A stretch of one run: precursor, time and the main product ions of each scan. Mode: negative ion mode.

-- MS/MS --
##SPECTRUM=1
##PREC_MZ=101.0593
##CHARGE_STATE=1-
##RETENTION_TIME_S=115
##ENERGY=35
53.958   44
59.012   57
59.464   50
64.637   48
66.054   53
91.186   100
97.217   67

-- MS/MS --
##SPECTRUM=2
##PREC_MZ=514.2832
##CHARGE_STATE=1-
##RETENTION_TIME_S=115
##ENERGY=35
50.948   2
201.180   3
220.803   3
488.916   3
514.282   100

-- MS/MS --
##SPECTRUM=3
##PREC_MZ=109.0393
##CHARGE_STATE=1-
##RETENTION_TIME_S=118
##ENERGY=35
63.948   41
77.993   41
82.925   41
83.049   100

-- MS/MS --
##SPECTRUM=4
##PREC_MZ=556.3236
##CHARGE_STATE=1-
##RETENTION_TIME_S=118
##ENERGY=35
60.992   2
78.958   34
95.961   1
96.968   7
110.984   3
111.955   4
125.000   23
136.999   3
151.015   2
152.994   64
163.015   4
167.010   2
171.005   2
179.011   5
180.018   10
182.058   1
238.084   3
255.232   100
363.230   2
409.235   9
419.255   3
435.251   4
464.277   4

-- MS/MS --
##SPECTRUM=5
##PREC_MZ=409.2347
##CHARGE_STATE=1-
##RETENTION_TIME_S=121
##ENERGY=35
78.958   30
96.968   3
152.994   100
171.006   3
255.232   4

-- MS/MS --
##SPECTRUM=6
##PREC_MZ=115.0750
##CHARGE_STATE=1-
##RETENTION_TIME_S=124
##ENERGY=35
59.012   2
68.994   3
71.012   9
71.049   7
97.930   2
115.075   100

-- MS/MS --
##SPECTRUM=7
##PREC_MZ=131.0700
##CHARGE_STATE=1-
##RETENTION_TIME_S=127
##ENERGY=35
53.979   1
59.012   8
59.909   1
69.033   2
85.064   80
87.044   5
89.013   2
101.060   2
131.070   100

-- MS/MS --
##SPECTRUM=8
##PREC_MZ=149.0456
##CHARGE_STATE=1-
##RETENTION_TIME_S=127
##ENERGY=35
78.958   91
79.956   100
99.092   50
149.046   51

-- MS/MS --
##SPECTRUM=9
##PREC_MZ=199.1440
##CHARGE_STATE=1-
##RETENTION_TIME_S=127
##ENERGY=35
139.111   1
163.122   2
181.133   100
199.145   3

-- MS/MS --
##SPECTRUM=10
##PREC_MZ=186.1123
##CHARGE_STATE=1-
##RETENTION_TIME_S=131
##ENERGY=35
97.065   5
123.080   2
125.096   100
142.122   7
168.101   3
168.121   1
169.086   2
186.112   88

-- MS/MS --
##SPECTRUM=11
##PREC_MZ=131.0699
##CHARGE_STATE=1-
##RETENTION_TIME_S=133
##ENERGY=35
65.013   6
66.998   4
108.141   5
115.919   100
123.072   5

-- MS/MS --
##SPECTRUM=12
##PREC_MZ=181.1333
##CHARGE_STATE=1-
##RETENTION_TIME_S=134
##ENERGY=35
58.028   4
76.077   2
80.964   6
101.882   2
140.108   3
181.133   100

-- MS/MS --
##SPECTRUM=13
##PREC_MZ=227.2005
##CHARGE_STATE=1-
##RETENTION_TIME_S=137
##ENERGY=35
73.028   1
90.079   1
114.055   1
163.093   1
169.097   2
183.114   1
183.137   1
227.201   100

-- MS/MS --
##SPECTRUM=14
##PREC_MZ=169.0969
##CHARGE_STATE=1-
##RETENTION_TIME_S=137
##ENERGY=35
68.049   2
68.997   2
71.012   6
99.936   2
111.908   2
125.059   11
125.070   1
125.096   5
169.097   100

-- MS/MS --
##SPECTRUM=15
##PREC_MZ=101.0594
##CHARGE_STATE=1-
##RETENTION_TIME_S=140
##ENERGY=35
57.033   82
59.012   100

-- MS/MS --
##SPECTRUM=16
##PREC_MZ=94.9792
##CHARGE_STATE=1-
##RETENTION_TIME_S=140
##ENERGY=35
76.969   100
94.979   70

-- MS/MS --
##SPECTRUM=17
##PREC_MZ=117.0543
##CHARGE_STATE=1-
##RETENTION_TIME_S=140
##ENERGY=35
52.051   1
59.012   42
71.049   43
73.028   10
83.922   1
99.008   1
99.924   9
115.039   1
117.054   100

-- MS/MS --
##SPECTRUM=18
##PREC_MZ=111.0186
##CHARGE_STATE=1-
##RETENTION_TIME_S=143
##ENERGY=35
83.049   17
85.939   15
111.019   100

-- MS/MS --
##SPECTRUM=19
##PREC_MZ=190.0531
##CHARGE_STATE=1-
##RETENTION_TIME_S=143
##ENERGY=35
54.024   2
81.984   2
84.044   29
96.043   3
98.060   24
100.039   3
112.039   11
142.049   71
144.044   8
148.042   100
190.053   22

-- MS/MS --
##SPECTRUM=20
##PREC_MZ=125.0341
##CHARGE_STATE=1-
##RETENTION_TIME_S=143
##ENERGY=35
55.996   10
97.065   11
125.034   100

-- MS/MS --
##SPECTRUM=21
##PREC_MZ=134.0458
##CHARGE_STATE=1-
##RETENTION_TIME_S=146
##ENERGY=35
62.074   1
65.013   1
80.964   4
86.094   1
92.024   2
97.122   1
107.035   10
116.919   2
134.046   100

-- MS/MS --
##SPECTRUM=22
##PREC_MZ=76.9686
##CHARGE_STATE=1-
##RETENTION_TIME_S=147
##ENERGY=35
59.966   1
76.969   100

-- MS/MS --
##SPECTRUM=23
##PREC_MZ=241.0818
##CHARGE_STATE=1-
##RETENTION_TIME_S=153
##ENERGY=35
76.960   63
92.973   78
197.129   100

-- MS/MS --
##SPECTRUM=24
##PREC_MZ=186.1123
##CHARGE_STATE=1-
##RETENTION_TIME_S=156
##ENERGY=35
97.064   5
123.080   2
125.096   100
142.122   8
168.102   4
169.085   2
186.112   84

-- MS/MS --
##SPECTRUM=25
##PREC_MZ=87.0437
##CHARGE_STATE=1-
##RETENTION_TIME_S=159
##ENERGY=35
52.087   2
56.257   2
62.269   3
68.857   3
70.820   3
87.044   100

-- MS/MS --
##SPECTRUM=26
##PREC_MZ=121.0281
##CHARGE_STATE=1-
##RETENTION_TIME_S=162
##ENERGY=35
79.956   2
93.033   7
108.020   3
121.028   100

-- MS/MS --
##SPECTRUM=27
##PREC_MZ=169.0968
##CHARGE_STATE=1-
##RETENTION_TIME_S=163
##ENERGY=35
71.012   6
123.092   3
125.071   3
125.096   8
140.069   2
150.987   3
169.097   100

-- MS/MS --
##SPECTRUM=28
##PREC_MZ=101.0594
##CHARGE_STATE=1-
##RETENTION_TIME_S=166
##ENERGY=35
52.639   34
57.033   100
66.551   39
88.404   35

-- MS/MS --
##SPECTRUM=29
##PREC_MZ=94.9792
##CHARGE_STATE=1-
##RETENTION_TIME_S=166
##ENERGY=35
76.969   100
94.979   70

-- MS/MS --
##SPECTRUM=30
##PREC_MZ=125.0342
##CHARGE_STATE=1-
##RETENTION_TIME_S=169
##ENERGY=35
56.044   4
60.048   4
96.959   74
98.012   5
125.034   100

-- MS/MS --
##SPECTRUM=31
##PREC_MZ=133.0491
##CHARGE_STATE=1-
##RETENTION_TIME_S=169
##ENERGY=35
65.013   4
68.994   5
72.992   59
75.007   13
112.985   5
115.919   89
129.002   5
133.049   100

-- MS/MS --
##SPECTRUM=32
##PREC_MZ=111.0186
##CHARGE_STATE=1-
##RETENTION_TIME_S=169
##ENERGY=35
83.013   11
83.049   21
111.019   100

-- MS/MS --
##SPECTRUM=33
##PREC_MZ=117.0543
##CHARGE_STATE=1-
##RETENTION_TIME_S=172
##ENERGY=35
59.012   100
60.992   2
71.049   24
73.028   25
99.924   9
117.054   92

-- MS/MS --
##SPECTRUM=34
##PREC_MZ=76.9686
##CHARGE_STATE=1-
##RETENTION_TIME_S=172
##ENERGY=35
59.966   1
76.969   100

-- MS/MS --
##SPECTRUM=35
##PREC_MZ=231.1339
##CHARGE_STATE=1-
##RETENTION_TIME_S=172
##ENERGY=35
73.039   9
74.023   14
116.049   2
130.086   55
143.118   43
166.053   7
169.096   3
171.039   3
187.107   100
231.134   7

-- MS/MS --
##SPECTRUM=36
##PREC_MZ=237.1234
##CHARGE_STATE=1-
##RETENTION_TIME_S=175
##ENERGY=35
60.980   1
193.134   14
237.124   100

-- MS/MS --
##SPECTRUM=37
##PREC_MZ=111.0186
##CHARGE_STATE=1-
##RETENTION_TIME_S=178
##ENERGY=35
51.946   8
68.994   100
69.033   15
90.002   8

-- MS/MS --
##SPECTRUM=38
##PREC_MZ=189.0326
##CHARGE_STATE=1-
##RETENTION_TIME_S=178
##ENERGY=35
85.028   23
87.007   81
88.121   25
107.843   26
111.007   100
122.059   33
143.044   42
150.055   45
164.070   28

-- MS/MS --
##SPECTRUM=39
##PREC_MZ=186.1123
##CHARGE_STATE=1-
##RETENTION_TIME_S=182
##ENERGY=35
97.065   3
99.007   3
112.039   2
114.091   2
123.080   2
125.096   100
142.065   4
142.122   6
144.932   2
169.086   2
186.112   83

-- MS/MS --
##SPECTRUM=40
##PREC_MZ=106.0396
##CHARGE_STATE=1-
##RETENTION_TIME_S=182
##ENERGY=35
64.018   9
65.013   15
106.040   100

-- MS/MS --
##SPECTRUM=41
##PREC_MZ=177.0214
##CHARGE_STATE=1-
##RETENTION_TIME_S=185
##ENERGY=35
50.929   64
56.048   66
73.858   77
79.764   77
87.007   100
107.316   87

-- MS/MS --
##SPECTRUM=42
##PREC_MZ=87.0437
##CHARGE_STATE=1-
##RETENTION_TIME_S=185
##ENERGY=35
50.957   3
66.279   3
67.587   3
69.108   3
80.558   3
84.849   3
87.044   100

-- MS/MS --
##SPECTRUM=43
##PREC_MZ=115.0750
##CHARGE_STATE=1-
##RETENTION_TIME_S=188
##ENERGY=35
63.067   4
71.012   37
71.049   46
73.039   6
115.075   100

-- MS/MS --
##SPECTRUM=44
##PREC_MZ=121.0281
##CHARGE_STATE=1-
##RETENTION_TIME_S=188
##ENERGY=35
59.893   3
79.956   18
82.920   4
93.033   25
94.992   5
121.028   100

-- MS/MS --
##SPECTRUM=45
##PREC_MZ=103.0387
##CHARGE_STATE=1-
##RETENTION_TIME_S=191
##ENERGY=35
57.033   40
59.012   1
63.915   1
73.090   1
85.028   3
101.023   1
103.039   100

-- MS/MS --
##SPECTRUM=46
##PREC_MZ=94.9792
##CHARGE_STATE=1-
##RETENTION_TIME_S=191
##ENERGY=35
76.969   100
94.979   71

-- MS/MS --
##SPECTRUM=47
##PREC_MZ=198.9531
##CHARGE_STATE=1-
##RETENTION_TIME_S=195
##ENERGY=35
56.992   5
128.996   20
180.942   33
181.133   47
198.953   100

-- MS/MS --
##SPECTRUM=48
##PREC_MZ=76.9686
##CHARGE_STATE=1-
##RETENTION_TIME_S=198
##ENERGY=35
59.966   1
76.969   100

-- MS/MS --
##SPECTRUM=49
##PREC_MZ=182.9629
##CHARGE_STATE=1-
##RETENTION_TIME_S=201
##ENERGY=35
55.084   7
66.885   7
98.903   9
112.960   100
112.984   13
139.111   13
180.096   9

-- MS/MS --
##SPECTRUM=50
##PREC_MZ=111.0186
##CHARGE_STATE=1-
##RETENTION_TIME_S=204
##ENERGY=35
67.029   1
77.087   1
79.956   1
83.049   1
111.019   100

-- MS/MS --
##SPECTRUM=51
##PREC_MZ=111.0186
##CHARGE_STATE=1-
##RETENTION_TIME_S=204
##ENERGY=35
51.059   7
68.994   100
69.033   32
75.002   8
92.118   9

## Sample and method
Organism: Mus musculus
MS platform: Thermo Q Exactive Orbitrap
Sample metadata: method: HILIC, polarity switching, 13C-glucose tracing; material: placenta; genotype: wild type; chromatography: HILIC; SeQuant ZIC-HILIC (150 x 2.1mm,5um)
Title: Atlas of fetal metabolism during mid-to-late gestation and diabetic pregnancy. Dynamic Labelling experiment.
